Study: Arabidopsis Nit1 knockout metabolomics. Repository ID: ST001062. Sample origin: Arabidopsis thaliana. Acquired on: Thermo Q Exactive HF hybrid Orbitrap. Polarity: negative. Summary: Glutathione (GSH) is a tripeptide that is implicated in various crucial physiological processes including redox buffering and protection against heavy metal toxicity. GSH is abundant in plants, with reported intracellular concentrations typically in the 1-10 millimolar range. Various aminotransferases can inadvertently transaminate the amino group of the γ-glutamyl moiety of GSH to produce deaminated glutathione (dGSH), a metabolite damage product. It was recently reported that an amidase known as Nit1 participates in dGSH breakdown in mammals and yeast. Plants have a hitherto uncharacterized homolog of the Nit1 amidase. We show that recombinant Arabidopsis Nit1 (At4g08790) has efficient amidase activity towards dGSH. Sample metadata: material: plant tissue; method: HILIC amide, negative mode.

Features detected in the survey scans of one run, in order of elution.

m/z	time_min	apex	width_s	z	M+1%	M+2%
354.1561	6.58	3.8e5	2	-	-	-
548.1785	6.58	3.8e5	2	-	-	-
116.9274	6.58	3.2e5	24	-	-	-
477.0800	6.58	3.0e5	2	-	-	-
123.2767	6.58	2.7e5	2	-	-	-
164.8353	6.59	3.8e6	8	1	2	8
145.0133	6.59	2.9e6	5	1	6	-
210.9826	6.59	2.0e6	5	-	-	-
427.1614	6.59	1.4e6	5	1	23	-
85.0283	6.59	1.3e6	5	-	-	-
250.0943	6.59	1.0e6	3	-	-	-
471.1512	6.59	8.9e5	2	1	23	-
100.0028	6.59	8.8e5	5	-	-	-
317.1011	6.59	8.5e5	2	-	-	-
158.8460	6.59	8.1e5	8	-	-	-
83.0126	6.59	6.4e5	7	-	-	-
369.0831	6.59	6.0e5	3	-	-	-
245.0069	6.59	6.0e5	3	-	-	-
72.9918	6.59	5.4e5	5	-	-	-
645.1242	6.59	5.2e5	5	1	36	-
687.2074	6.59	4.7e5	2	-	-	-
233.0303	6.59	4.6e5	4	-	-	-
100.0109	6.59	4.2e5	7	-	-	-
341.0771	6.59	3.7e5	3	-	-	-
395.1926	6.59	3.3e5	2	-	-	-
319.0310	6.59	2.9e5	3	-	-	-
159.8444	6.59	2.9e5	5	-	-	-
236.9294	6.59	2.7e5	4	-	-	-
112.9869	6.60	2.7e6	6	1	7	-
609.1475	6.60	2.2e6	4	1	30	10
273.0750	6.60	1.5e6	2	-	-	-
136.8907	6.60	1.4e6	9	-	-	-
223.0974	6.60	1.4e6	4	-	-	-
87.0075	6.60	1.1e6	3	-	-	-
228.0373	6.60	1.0e6	5	-	-	-
219.0145	6.60	1.0e6	5	-	-	-
215.0326	6.60	9.5e5	5	-	-	-
164.8386	6.60	9.0e5	5	-	-	-
147.0290	6.60	8.8e5	7	1	5	-
367.0940	6.60	8.3e5	3	-	-	-
179.1072	6.60	7.2e5	4	-	-	-
175.0241	6.60	6.4e5	8	-	-	-
135.8938	6.60	5.5e5	9	-	-	-
275.0721	6.60	4.7e5	2	-	-	-
185.0310	6.60	4.5e5	5	-	-	-
96.9685	6.60	3.6e5	4	-	-	-
325.0934	6.60	3.3e5	3	-	-	-
562.1347	6.60	3.1e5	3	-	-	-
217.0294	6.60	2.8e5	5	-	-	-
94.9239	6.61	7.0e5	2	-	-	-
220.0284	6.62	1.1e6	3	-	-	-
80.9736	6.62	1.1e6	4	-	-	-
163.0240	6.62	1.1e6	4	-	-	-
373.0814	6.62	6.9e5	3	1	16	-
375.0690	6.62	5.4e5	3	-	-	-
82.9707	6.62	4.3e5	4	-	-	-
103.0025	6.62	3.9e5	4	-	-	-
507.1413	6.62	3.9e5	4	-	-	-
144.0010	6.62	3.5e5	6	-	-	-
191.0344	6.63	9.4e5	3	1	11	-
70.9448	6.63	6.4e5	4	-	-	-
72.9419	6.63	5.5e5	4	-	-	-
389.1245	6.63	3.7e5	4	-	-	-
91.0025	6.64	1.7e6	3	-	-	-
94.9239	6.64	1.7e6	3	-	-	-
208.9343	6.64	1.4e6	2	-	-	-
210.9310	6.64	6.7e5	2	-	-	-
196.0446	6.64	6.5e5	5	-	-	-
227.0559	6.64	6.0e5	5	-	-	-
190.0351	6.64	5.0e5	2	-	-	-
349.1872	6.64	4.9e5	3	-	-	-
355.1039	6.64	4.6e5	3	-	-	-
551.1782	6.64	4.0e5	2	-	-	-
209.9889	6.64	3.7e5	6	-	-	-
731.1975	6.64	3.7e5	3	1	39	-
182.0314	6.64	3.7e5	4	-	-	-
108.9008	6.64	3.7e5	5	-	-	-
154.8492	6.64	3.5e5	5	-	-	-
156.8464	6.64	3.2e5	4	-	-	-
130.0217	6.64	3.2e5	7	-	-	-
441.1176	6.64	3.0e5	2	-	-	-
73.0282	6.64	2.9e5	4	-	-	-
194.9055	6.64	2.8e5	4	-	-	-
96.9210	6.64	2.8e5	3	-	-	-
111.0077	6.65	3.8e6	6	1	5	-
117.0182	6.65	3.6e6	2	-	-	-
92.9268	6.65	2.6e6	2	-	-	-
85.0283	6.65	1.4e6	2	1	7	-
216.9933	6.65	9.2e5	8	-	-	-
227.0095	6.65	8.2e5	7	-	-	-
109.0284	6.65	7.7e5	2	-	-	-
100.9325	6.65	7.7e5	5	-	-	-
115.0025	6.65	7.3e5	8	-	-	-
226.9329	6.65	6.8e5	8	-	-	-
183.0293	6.65	6.0e5	2	-	-	-
101.0232	6.65	5.8e5	18	-	-	-
775.1876	6.65	5.7e5	2	1	38	-
174.0118	6.65	5.5e5	7	-	-	-
341.0882	6.65	4.7e5	3	-	-	-
252.0081	6.65	4.7e5	2	-	-	-
